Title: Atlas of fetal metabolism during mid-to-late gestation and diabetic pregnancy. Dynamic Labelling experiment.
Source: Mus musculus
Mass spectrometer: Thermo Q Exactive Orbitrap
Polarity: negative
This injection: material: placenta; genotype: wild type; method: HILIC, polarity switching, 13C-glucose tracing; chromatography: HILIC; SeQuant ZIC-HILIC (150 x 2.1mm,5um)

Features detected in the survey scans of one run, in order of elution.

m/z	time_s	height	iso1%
546.0739	625	2.0e4	-
137.0230	625	1.6e4	-
173.0807	625	1.3e4	-
100.0390	625	1.2e4	-
402.9938	628	1.6e5	-
322.9289	628	1.6e5	-
649.0985	628	1.4e5	26
306.0755	628	1.4e5	-
753.0763	628	1.3e5	29
304.0600	628	1.3e5	-
829.0615	628	1.3e5	30
78.7913	628	1.2e5	-
338.0478	628	1.1e5	-
156.9350	628	9.5e4	-
356.3861	628	7.7e4	43
807.0783	628	6.9e4	-
275.0877	628	6.3e4	-
152.7869	628	5.4e4	-
851.0433	628	4.3e4	45
920.1991	628	4.1e4	-
78.7900	628	3.5e4	-
365.0349	628	2.5e4	-
81.2336	628	2.2e4	-
404.0430	628	1.8e4	-
311.0549	628	1.8e4	-
122.0234	628	1.3e4	-
114.9568	628	1.3e4	-
272.0882	631	2.0e5	-
611.0910	631	1.3e5	-
330.8911	631	9.6e4	-
253.9135	631	8.8e4	-
297.0819	631	8.6e4	-
611.1012	631	8.0e4	-
604.1049	631	7.7e4	25
667.0632	631	7.5e4	42
822.2310	631	7.1e4	33
70.3483	631	6.8e4	-
300.0388	631	6.8e4	-
747.0672	631	5.6e4	-
296.0628	631	5.5e4	-
